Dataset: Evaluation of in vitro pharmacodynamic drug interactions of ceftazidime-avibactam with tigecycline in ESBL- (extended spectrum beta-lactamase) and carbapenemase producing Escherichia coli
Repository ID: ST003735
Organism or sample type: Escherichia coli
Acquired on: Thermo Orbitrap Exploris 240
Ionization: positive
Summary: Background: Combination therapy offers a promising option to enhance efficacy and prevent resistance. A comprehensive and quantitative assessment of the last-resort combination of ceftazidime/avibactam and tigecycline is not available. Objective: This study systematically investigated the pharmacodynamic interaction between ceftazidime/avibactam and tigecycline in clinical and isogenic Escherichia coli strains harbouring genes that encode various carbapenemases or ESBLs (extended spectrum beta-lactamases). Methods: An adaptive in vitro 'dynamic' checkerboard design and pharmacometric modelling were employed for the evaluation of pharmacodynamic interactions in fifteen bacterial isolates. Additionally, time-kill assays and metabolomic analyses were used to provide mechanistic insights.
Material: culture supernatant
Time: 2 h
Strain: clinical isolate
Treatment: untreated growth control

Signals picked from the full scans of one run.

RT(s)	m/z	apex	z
582	118.0861	6.0e6	-
582	416.2137	1.2e6	1
582	656.3240	8.9e5	1
582	390.1869	7.5e5	-
582	122.0783	6.7e5	-
582	355.1973	2.3e6	-
583	501.3139	1.0e6	-
583	227.1389	7.3e5	-
583	289.1504	5.9e5	-
583	416.2864	5.0e5	1
584	318.1656	2.8e6	1
584	244.1654	2.0e6	1
584	241.1181	1.2e6	-
584	259.1419	1.2e6	-
584	575.3027	9.6e5	1
584	272.1716	5.5e5	-
584	704.3928	5.3e5	1
585	203.1137	2.0e6	-
585	120.0654	1.9e6	-
585	560.3029	7.7e5	-
585	526.2613	5.4e5	-
585	576.2868	5.4e5	-
586	90.0548	4.4e6	-
586	328.1976	1.9e6	1
586	206.1021	1.3e6	-
586	342.1657	7.0e5	-
588	287.1711	4.0e6	1
588	357.1878	2.6e6	1
588	553.8006	2.0e6	2
588	120.0806	2.0e6	-
588	331.1721	1.7e6	1
588	243.1450	9.4e5	-
588	311.1347	9.0e5	-
588	301.1503	8.4e5	-
588	427.1818	7.9e5	1
588	430.1929	7.7e5	-
588	683.3344	6.7e5	1
588	853.4108	6.3e5	2
589	173.0919	4.3e6	-
589	288.2027	4.3e6	1
589	511.2505	4.2e6	1
589	246.1446	2.6e6	-
589	203.1024	2.3e6	1
589	536.3184	1.7e6	1
589	386.2527	1.2e6	-
589	274.1395	1.1e6	1
589	269.1504	1.0e6	-
589	129.0657	8.0e5	-
589	404.1925	7.1e5	-
589	192.0865	5.8e5	-
589	412.2185	5.8e5	-
589	630.3081	5.8e5	-
589	861.9244	5.6e5	2
589	627.3167	5.4e5	-
589	228.4164	5.2e5	-
589	457.2402	5.2e5	-
589	331.2336	5.0e5	-
590	303.1659	1.8e6	1
590	598.3185	1.1e6	1
591	304.1500	1.3e6	1
592	617.3607	8.4e5	1
593	465.2008	2.7e6	1
593	616.2925	1.7e6	1
594	265.0851	3.9e6	1
594	626.3130	1.4e6	-
594	275.1234	1.1e6	-
594	286.1399	7.2e5	-
594	410.1916	7.0e5	1
594	473.1875	6.6e5	1
594	459.2445	6.1e5	1
594	486.2553	5.0e5	-
595	298.1870	2.1e6	1
595	287.1479	1.4e6	-
595	274.1758	1.3e6	1
595	186.6251	6.5e5	-
595	201.1231	5.6e5	-
595	376.1712	2.9e6	1
595	370.1581	1.1e6	1
595	175.1076	8.3e5	-
595	274.1869	7.4e5	1
595	287.1347	6.8e5	-
596	233.1130	3.8e6	1
597	390.1868	3.4e6	1
597	483.2557	2.1e6	1
597	269.1680	1.8e6	-
597	468.2085	1.6e6	1
597	437.2503	1.1e6	1
597	271.1647	7.4e5	1
598	186.1236	3.7e6	-
598	161.0919	2.1e6	1
598	408.1762	2.0e6	1
599	423.2598	6.0e6	1
599	269.1529	1.3e6	-
599	488.3075	8.5e5	1
599	533.2323	5.6e5	-
599	110.0712	5.2e5	-
600	90.0548	3.7e6	-
600	170.0922	1.7e6	-
600	284.1714	1.5e6	1
601	594.2977	5.8e5	-
